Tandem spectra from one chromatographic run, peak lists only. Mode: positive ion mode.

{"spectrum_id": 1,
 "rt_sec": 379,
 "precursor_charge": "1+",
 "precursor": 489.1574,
 "masses": [334.996, 336.004, 345.017, 374.056, 391.057, 392.066, 393.069, 448.129, 449.132, 471.311],
 "heights": [3, 20, 9, 6, 4, 100, 12, 82, 14, 4]}

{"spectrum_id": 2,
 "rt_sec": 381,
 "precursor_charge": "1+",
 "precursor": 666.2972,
 "masses": [398.141, 407.126, 412.157, 424.129, 451.116, 452.120, 595.246, 596.250, 623.277, 666.296],
 "heights": [12, 13, 26, 24, 94, 12, 100, 19, 28, 49]}

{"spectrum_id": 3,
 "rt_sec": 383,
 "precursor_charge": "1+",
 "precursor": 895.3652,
 "masses": [296.065, 297.070, 459.177, 460.181],
 "heights": [100, 11, 43, 5]}

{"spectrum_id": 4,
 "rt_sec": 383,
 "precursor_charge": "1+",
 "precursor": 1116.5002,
 "masses": [274.084, 412.157, 438.144, 465.132, 609.261, 610.264, 637.292, 663.307, 680.310, 681.313],
 "heights": [15, 30, 18, 88, 99, 18, 29, 12, 100, 19]}

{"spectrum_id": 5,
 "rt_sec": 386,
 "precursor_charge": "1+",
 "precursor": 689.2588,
 "masses": [336.004, 348.004, 392.066, 404.066, 405.073, 436.092, 448.129, 449.132, 460.129, 492.155],
 "heights": [15, 15, 92, 24, 15, 17, 100, 13, 20, 79]}

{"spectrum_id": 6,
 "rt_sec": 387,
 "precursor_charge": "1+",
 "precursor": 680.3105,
 "masses": [364.071, 412.157, 421.142, 438.144, 465.132, 466.135, 609.261, 610.264, 637.293, 680.310],
 "heights": [15, 38, 14, 24, 98, 12, 100, 22, 31, 51]}

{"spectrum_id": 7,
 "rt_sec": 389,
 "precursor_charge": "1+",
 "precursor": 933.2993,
 "masses": [336.004, 345.017, 392.066, 393.069, 448.129, 449.132, 539.087, 563.086, 690.186, 718.181],
 "heights": [11, 4, 79, 9, 100, 13, 4, 5, 5, 11]}

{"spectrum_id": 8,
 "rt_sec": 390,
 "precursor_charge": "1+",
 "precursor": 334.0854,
 "masses": [158.974, 252.031, 257.081, 270.042, 279.211, 288.053, 293.058, 294.061, 311.069, 334.085],
 "heights": [7, 7, 23, 54, 7, 60, 100, 9, 23, 45]}

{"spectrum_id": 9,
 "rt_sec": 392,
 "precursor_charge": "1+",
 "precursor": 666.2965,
 "masses": [398.141, 407.126, 412.157, 424.129, 451.116, 452.119, 595.247, 596.250, 623.277, 666.296],
 "heights": [13, 14, 28, 25, 100, 13, 99, 21, 30, 52]}

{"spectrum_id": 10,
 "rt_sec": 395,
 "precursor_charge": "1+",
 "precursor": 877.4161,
 "masses": [392.066, 412.157, 438.145, 448.129, 465.132, 609.262, 637.293, 662.301, 680.311, 681.314],
 "heights": [48, 25, 49, 64, 70, 78, 22, 37, 100, 29]}

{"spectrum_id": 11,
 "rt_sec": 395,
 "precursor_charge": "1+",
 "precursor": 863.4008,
 "masses": [378.050, 392.066, 413.230, 424.129, 434.114, 448.129, 451.116, 595.247, 648.286, 666.296],
 "heights": [32, 66, 60, 57, 59, 66, 62, 73, 43, 100]}

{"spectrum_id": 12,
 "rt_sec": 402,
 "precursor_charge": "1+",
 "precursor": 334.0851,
 "masses": [158.974, 252.032, 257.081, 270.043, 275.092, 288.053, 293.058, 294.061, 311.069, 334.085],
 "heights": [7, 6, 27, 57, 5, 65, 100, 10, 26, 47]}

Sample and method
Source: Alternaria
Acquired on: Q Exactive
This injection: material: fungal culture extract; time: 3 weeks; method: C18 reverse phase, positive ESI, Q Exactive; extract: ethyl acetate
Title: Chemical and Genetic Fungal Diversity
Repository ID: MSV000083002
